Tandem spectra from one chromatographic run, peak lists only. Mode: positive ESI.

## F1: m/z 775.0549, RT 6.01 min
775.0562, 1000 | 184.0728, 75 | 751.5684, 36 | 755.5639, 27 | 717.5746, 26 | 599.5131, 24 | 526.3229, 22 | 185.0783, 22 | 729.5795, 18 | 531.3285, 15 | 526.3495, 15 | 125.0008, 15 | 766.5803, 9 | 748.5244, 9

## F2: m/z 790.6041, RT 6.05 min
732.5552, 1000 | 790.5955, 410 | 184.0734, 145

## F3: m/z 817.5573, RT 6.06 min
806.5692, 1000 | 184.0738, 191 | 769.4832, 144 | 645.4914, 138 | 807.5735, 116 | 808.5764, 57 | 809.5822, 54

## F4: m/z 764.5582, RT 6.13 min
764.5575, 1000 | 184.0737, 177 | 623.5018, 168

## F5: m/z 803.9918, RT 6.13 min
783.5762, 1000 | 621.4836, 960 | 782.5712, 931 | 745.4781, 917 | 184.0732, 801 | 784.5762, 392 | 599.5071, 81 | 185.0765, 80 | 758.5725, 53 | 801.9960, 45

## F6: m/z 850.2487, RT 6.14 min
850.2502, 1000 | 355.0690, 365 | 371.1009, 260 | 445.1200, 152 | 815.2119, 139 | 429.0890, 126 | 341.0196, 84 | 281.0514, 76 | 503.1068, 55 | 266.9996, 29 | 519.1431, 29 | 297.0824, 29 | 223.0634, 29 | 577.1232, 28

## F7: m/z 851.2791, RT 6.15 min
355.0701, 1000 | 356.0718, 804 | 816.2167, 729 | 371.1013, 718 | 372.1018, 666 | 446.1220, 464 | 445.1205, 387 | 430.0918, 335 | 429.0871, 328 | 341.0172, 281 | 281.0516, 272 | 342.0225, 198 | 282.0513, 134 | 266.9998, 126

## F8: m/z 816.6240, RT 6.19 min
758.5684, 1000 | 816.6165, 238 | 184.0733, 125

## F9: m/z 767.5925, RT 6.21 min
758.5696, 1000 | 759.5715, 949 | 184.0731, 356 | 626.5150, 119

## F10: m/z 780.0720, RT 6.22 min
759.5750, 1000 | 721.4778, 767 | 597.4839, 628 | 758.5729, 615 | 760.5782, 460 | 184.0727, 450 | 575.5049, 161 | 146.9810, 67 | 185.0757, 52

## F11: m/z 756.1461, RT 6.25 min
184.0729, 1000 | 185.0753, 74

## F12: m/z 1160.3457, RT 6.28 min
780.5507, 1000 | 1160.3306, 799 | 758.5725, 455 | 781.5499, 349 | 804.5500, 333 | 782.5667, 330 | 759.5699, 71 | 721.4774, 61 | 722.4869, 55 | 184.0736, 55

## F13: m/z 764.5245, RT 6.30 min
764.5312, 1000 | 623.5036, 795 | 579.5349, 736

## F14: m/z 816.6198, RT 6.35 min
758.5693, 1000 | 184.0729, 149

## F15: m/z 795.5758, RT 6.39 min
784.5867, 1000 | 795.5800, 826 | 184.0737, 213 | 785.5872, 165 | 747.4882, 145 | 623.4981, 93 | 654.5505, 61

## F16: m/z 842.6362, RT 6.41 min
784.5853, 1000 | 842.6389, 248 | 184.0731, 107

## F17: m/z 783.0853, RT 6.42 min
184.0730, 1000 | 185.0749, 100

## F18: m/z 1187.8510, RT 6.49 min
1187.8625, 1000 | 784.5860, 579 | 806.5634, 419 | 807.5862, 178 | 766.5814, 117 | 785.5884, 108 | 184.0734, 102 | 809.5734, 80 | 773.5878, 79 | 796.5964, 79 | 785.5618, 77 | 808.5714, 72 | 767.5909, 60 | 807.5487, 58

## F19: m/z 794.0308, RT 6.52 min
184.0733, 1000 | 735.5708, 551 | 185.0770, 142 | 735.4939, 64 | 652.5354, 56 | 736.5728, 46 | 611.5009, 45

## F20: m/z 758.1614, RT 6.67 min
184.0735, 1000 | 185.0765, 104

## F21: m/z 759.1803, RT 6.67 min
184.0733, 1000 | 185.0764, 207 | 186.0779, 40

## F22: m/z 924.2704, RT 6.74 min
924.2603, 1000 | 355.0695, 203 | 371.1000, 186 | 429.0894, 146 | 445.1163, 115 | 889.2311, 83 | 341.0173, 58 | 281.0521, 45 | 503.1094, 31 | 266.9955, 21 | 889.1964, 18 | 297.0833, 18 | 223.0619, 15 | 842.6073, 13

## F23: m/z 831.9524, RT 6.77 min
649.5150, 1000 | 773.5085, 937 | 810.6018, 343 | 811.6026, 239 | 184.0736, 143 | 812.6005, 121 | 772.5583, 107 | 648.5702, 77 | 627.5427, 63 | 786.6020, 58 | 469.2629, 47 | 489.2390, 46 | 829.9360, 46

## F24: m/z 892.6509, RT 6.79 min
834.6058, 1000 | 184.0720, 71 | 526.3337, 68 | 506.3533, 48

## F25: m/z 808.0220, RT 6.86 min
749.5057, 1000 | 625.5140, 810 | 787.6066, 610 | 786.6011, 461 | 184.0728, 446 | 788.6050, 177 | 603.5353, 169 | 146.9814, 67

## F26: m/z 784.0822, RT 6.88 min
184.0723, 1000 | 185.0746, 52

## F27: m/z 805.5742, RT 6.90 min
805.5698, 1000 | 502.3275, 84 | 184.0721, 80 | 506.3612, 63 | 746.5283, 36 | 663.4378, 32 | 603.5367, 30 | 185.0776, 23 | 787.6425, 20 | 803.0137, 16 | 718.5621, 14 | 765.4714, 13 | 622.4823, 9 | 747.6048, 9

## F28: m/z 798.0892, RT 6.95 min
184.0735, 1000 | 185.0770, 65 | 786.5963, 58 | 787.6041, 57

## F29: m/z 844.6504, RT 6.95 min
786.5996, 1000 | 844.6501, 265 | 184.0734, 110

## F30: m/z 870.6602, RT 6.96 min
812.6134, 1000 | 870.6591, 470 | 184.0730, 123

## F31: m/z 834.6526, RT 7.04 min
775.5220, 1000 | 651.5300, 794 | 629.5480, 167 | 184.0722, 136 | 146.9805, 58 | 831.9401, 46

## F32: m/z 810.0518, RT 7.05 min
184.0732, 1000

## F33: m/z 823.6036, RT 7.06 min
184.0730, 1000 | 812.6119, 654 | 813.6241, 143 | 185.0768, 136 | 775.5236, 82 | 651.5311, 61

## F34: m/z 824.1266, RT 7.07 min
184.0728, 1000 | 812.6151, 485 | 813.6188, 432 | 185.0774, 87 | 651.5350, 65 | 775.5317, 58 | 776.5332, 42

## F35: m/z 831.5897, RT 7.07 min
831.5890, 1000 | 184.0741, 165 | 506.3474, 65 | 773.6022, 59 | 528.3395, 55 | 772.5562, 42 | 553.5422, 37 | 185.0729, 34 | 689.4379, 31 | 773.6372, 31 | 812.6292, 30 | 744.5969, 30 | 528.3633, 27 | 772.4971, 26

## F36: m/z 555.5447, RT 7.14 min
537.5298, 1000 | 265.2723, 276 | 555.5475, 214 | 266.2759, 207 | 264.2702, 105 | 267.2816, 86 | 519.5243, 82 | 535.5391, 60

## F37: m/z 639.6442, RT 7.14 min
622.3253, 1000 | 88.1120, 605 | 312.2959, 477 | 534.5108, 250 | 311.2964, 219 | 534.5336, 191 | 336.1848, 190 | 282.2815, 185 | 264.2691, 179 | 552.5320, 162 | 622.4160, 138 | 283.2697, 128 | 454.1182, 117 | 284.2567, 116

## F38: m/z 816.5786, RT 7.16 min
758.5698, 1000 | 757.5170, 964 | 184.0729, 560 | 760.5809, 324 | 185.0763, 170 | 186.0762, 148 | 633.5215, 140 | 675.5300, 119 | 631.5659, 89 | 814.0698, 87 | 653.5685, 87 | 773.4858, 85 | 307.2951, 53

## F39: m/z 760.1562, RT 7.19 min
184.0729, 1000 | 185.0760, 147 | 742.6270, 49

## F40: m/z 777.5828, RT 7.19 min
386.2767, 1000 | 385.2727, 874 | 636.5438, 492 | 392.2926, 480 | 393.2949, 401 | 184.0718, 100 | 759.5544, 70 | 508.2726, 63

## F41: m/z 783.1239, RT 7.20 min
184.0729, 1000 | 642.5593, 410 | 723.5445, 204 | 599.5539, 131 | 185.0768, 97 | 641.5478, 96 | 724.5397, 79 | 724.5760, 71 | 600.5565, 56 | 355.3203, 42

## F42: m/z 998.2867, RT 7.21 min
998.2881, 1000 | 371.1011, 181 | 355.0696, 163 | 429.0881, 133 | 445.1202, 126 | 963.2513, 113 | 503.1072, 74 | 281.0515, 51 | 341.0189, 50 | 519.1368, 25 | 267.0007, 15 | 297.0837, 14 | 415.0429, 10 | 223.0614, 10

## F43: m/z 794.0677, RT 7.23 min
653.5480, 1000 | 184.0728, 488 | 788.6110, 113 | 735.5303, 56

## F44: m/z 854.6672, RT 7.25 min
796.6208, 1000 | 854.6719, 331 | 184.0727, 100

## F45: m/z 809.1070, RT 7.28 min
749.5635, 1000 | 625.5742, 769 | 750.5735, 608 | 184.0739, 594 | 809.1143, 443 | 748.5565, 431 | 624.5637, 231 | 626.5775, 197 | 627.5339, 154 | 785.6633, 128 | 788.6055, 88 | 721.5382, 76 | 146.9824, 67 | 185.0717, 61

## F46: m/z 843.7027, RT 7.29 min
785.6520, 1000 | 184.0731, 159

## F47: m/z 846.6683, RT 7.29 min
788.6168, 1000 | 184.0729, 145

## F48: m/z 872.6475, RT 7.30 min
872.6528, 1000 | 814.6276, 298 | 184.0731, 116 | 439.2683, 42 | 789.6124, 23 | 785.6577, 20

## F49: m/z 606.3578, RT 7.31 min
279.1142, 1000 | 280.1172, 837 | 336.1801, 836 | 335.1766, 633 | 272.2082, 406 | 223.0511, 392 | 550.2526, 367 | 271.2048, 313 | 224.0547, 212 | 494.1932, 186 | 215.1418, 152 | 297.1248, 151 | 298.1268, 137 | 343.0847, 127

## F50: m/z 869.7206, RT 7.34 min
811.6640, 1000 | 869.7126, 253 | 184.0725, 139

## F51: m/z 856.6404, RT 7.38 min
856.6420, 1000 | 798.6317, 542 | 184.0733, 129 | 796.6417, 40

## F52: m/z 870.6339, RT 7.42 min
870.6340, 1000 | 812.6188, 597 | 811.5593, 145 | 184.0726, 66 | 687.5674, 41

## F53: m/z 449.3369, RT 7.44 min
449.3380, 1000 | 59.0633, 488 | 419.3110, 124 | 419.8130, 38 | 410.3056, 21

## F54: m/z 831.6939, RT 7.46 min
831.6905, 1000 | 773.6493, 247 | 184.0730, 232

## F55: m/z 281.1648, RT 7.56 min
151.0279, 1000 | 150.0258, 775 | 149.0233, 555 | 281.1637, 203 | 207.0901, 125 | 206.0898, 81 | 121.0285, 57 | 122.0311, 47

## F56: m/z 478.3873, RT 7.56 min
88.1119, 1000 | 478.3839, 819

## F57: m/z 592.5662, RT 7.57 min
574.5565, 1000 | 262.2502, 360 | 264.2719, 73 | 250.2553, 71 | 556.5465, 64 | 280.2610, 59

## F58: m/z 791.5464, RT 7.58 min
791.5580, 1000 | 129.1026, 267 | 184.0732, 216 | 606.5486, 145 | 685.4340, 101 | 185.0779, 93 | 186.0784, 63 | 87.0555, 61 | 607.3823, 54 | 789.1867, 27 | 550.4832, 23 | 782.5612, 20 | 780.6830, 20 | 262.2581, 12

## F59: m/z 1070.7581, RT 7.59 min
663.4520, 1000 | 680.4749, 301 | 1010.6710, 88 | 607.3721, 50 | 607.4114, 48

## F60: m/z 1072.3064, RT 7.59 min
1072.3042, 1000 | 355.0697, 197 | 371.1012, 192 | 1037.2667, 164 | 445.1191, 140 | 429.0871, 139 | 503.1048, 69 | 281.0502, 61 | 341.0165, 57 | 519.1349, 29 | 577.1227, 25 | 267.0000, 20 | 221.0831, 13 | 415.0360, 13

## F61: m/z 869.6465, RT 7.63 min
809.6514, 1000 | 811.6042, 288 | 811.6445, 229 | 750.5777, 129 | 184.0698, 77

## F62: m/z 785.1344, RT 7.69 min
184.0730, 1000 | 185.0784, 132 | 125.0011, 50 | 767.6194, 41

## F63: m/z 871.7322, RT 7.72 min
813.6859, 1000 | 871.7385, 210 | 184.0731, 127

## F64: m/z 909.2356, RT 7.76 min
851.6692, 1000 | 909.2384, 625 | 850.6667, 207 | 184.0724, 82 | 371.1005, 71 | 355.0699, 63 | 372.1016, 49 | 356.0700, 43 | 445.1191, 42 | 446.1194, 42

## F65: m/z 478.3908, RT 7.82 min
478.3837, 1000 | 88.1126, 833 | 418.3234, 125

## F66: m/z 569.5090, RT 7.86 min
551.4983, 1000 | 313.2713, 751 | 552.5325, 223 | 534.5229, 56

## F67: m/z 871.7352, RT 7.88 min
813.6829, 1000 | 871.7357, 223 | 184.0728, 126 | 811.6713, 49

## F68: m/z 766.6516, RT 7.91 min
766.6508, 1000 | 264.2682, 107 | 184.0710, 51 | 586.5851, 34 | 236.2379, 29 | 588.6130, 29 | 586.6055, 24 | 604.6044, 16 | 282.2743, 12 | 574.5862, 11 | 604.5841, 8 | 581.5280, 8 | 252.2738, 7 | 250.2516, 7

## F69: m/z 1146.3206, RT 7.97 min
1146.3280, 1000 | 1111.2909, 143 | 355.0705, 140 | 371.1016, 136 | 429.0882, 119 | 445.1206, 106 | 503.1085, 46 | 341.0182, 39 | 281.0516, 38 | 519.1396, 22 | 1095.2627, 13 | 266.9987, 11 | 577.1282, 11 | 221.0845, 9

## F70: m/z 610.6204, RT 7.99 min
610.6218, 1000 | 575.4974, 229 | 575.4796, 131 | 337.2795, 117 | 313.2685, 97 | 59.0615, 92 | 337.2581, 50 | 561.5227, 43 | 221.0807, 41 | 309.2356, 32 | 593.5753, 22 | 311.2530, 16

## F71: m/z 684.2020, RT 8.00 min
684.2002, 1000 | 429.0884, 285 | 341.0185, 165 | 355.0677, 114 | 221.0853, 42 | 281.0505, 30 | 400.9835, 25 | 207.0320, 24 | 266.9991, 20 | 147.0643, 15 | 295.1027, 13

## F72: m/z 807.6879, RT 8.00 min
807.6889, 1000 | 748.6194, 174 | 624.6208, 51 | 184.0734, 42 | 748.5776, 32 | 600.6231, 23 | 748.4821, 21 | 643.5197, 19 | 624.5004, 19 | 594.6174, 14 | 421.3272, 14 | 748.5128, 13 | 387.2950, 9 | 624.6556, 8

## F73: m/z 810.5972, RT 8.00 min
810.6066, 1000 | 792.6706, 353 | 630.6141, 140 | 184.0730, 74 | 262.2509, 69 | 612.6074, 40 | 751.5818, 33 | 627.5834, 21 | 648.6291, 21

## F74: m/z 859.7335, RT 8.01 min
801.6799, 1000 | 859.7275, 398 | 184.0715, 139

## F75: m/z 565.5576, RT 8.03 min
565.5610, 1000 | 310.3093, 228 | 282.2758, 164 | 327.3416, 91 | 548.5057, 84 | 281.2931, 80 | 309.3290, 54 | 299.2986, 19 | 282.2959, 12

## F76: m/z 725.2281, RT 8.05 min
643.5282, 1000 | 725.2310, 150 | 665.4523, 90

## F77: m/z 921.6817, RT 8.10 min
643.5237, 1000 | 921.6783, 500 | 301.1385, 85 | 642.5798, 48

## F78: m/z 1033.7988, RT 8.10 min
643.5264, 1000 | 1033.8141, 429 | 413.2671, 290 | 642.5811, 112

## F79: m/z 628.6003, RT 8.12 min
628.5925, 1000 | 262.2512, 131 | 264.2683, 126 | 610.5950, 79 | 411.3481, 49 | 593.5427, 43 | 282.2794, 34 | 340.2967, 29 | 341.3051, 24 | 252.2705, 23 | 280.2592, 18 | 592.5380, 18 | 598.5909, 16 | 328.2997, 12

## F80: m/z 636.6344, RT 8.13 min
636.6338, 1000 | 618.6121, 912 | 264.2686, 336 | 601.5046, 245 | 339.2896, 236 | 619.5152, 105 | 250.2517, 92 | 337.2692, 86 | 601.5945, 78 | 59.0620, 72 | 600.5979, 65 | 282.2661, 62 | 601.5478, 58 | 618.6606, 39

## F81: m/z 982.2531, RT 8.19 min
982.2555, 1000 | 371.1006, 142 | 355.0686, 119 | 445.1186, 87 | 341.0208, 38 | 429.0910, 37 | 503.1152, 29 | 281.0510, 26 | 429.0735, 14 | 267.0026, 13 | 297.0797, 12 | 223.0686, 10 | 519.1454, 9

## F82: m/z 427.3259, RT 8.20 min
427.3250, 1000 | 264.2661, 167 | 418.3178, 141 | 162.9454, 107 | 418.3403, 84 | 418.8270, 53 | 222.0169, 53 | 344.9862, 39 | 315.2590, 37 | 185.1110, 32 | 406.3342, 31 | 118.9202, 23 | 185.1232, 21 | 93.0691, 15

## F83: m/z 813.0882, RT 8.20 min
184.0725, 1000 | 632.6293, 134 | 264.2639, 121 | 794.6588, 98 | 794.7175, 60 | 265.2688, 56 | 810.0789, 45 | 809.5888, 45 | 185.0712, 43

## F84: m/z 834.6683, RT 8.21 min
834.6691, 1000 | 632.6341, 46 | 474.3696, 38 | 775.5592, 32 | 805.1360, 29 | 361.2717, 29 | 693.6161, 23 | 184.0720, 20 | 614.6234, 19 | 776.6442, 16 | 805.6385, 13 | 815.7172, 13 | 794.5771, 13 | 815.6821, 13

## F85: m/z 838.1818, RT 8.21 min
779.6090, 1000 | 778.6057, 510 | 655.6173, 454 | 654.6140, 360 | 838.1816, 91

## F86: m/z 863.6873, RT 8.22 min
863.6908, 1000 | 804.6233, 129 | 680.6333, 108 | 778.5891, 31 | 837.6779, 28 | 860.9473, 24 | 779.6143, 23 | 837.6524, 21 | 805.6860, 17 | 837.7186, 12 | 654.5983, 12 | 804.6561, 11 | 781.5358, 9

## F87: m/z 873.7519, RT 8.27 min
815.6984, 1000 | 873.7480, 213 | 184.0729, 125

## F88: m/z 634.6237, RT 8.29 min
616.6014, 1000 | 262.2524, 370 | 598.5917, 97 | 280.2627, 51 | 250.2518, 45

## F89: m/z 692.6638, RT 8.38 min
414.2692, 1000 | 692.6649, 931 | 413.2662, 729 | 301.1405, 356 | 302.1464, 265

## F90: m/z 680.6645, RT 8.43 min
680.6649, 1000 | 663.4520, 431 | 607.3920, 149 | 59.0629, 132 | 551.3266, 91 | 495.2647, 72 | 604.5981, 39 | 439.2023, 23 | 575.5093, 22 | 407.3173, 19

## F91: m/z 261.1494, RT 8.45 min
98.9759, 1000 | 159.0006, 606 | 160.0411, 491 | 99.9789, 288 | 140.0026, 262 | 226.1559, 222 | 141.0054, 219 | 200.0825, 209 | 160.0074, 140 | 159.0284, 117 | 201.0649, 52

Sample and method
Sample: method: reversed-phase LC-MS QTOF positive mode; run type: pooled QC
Project: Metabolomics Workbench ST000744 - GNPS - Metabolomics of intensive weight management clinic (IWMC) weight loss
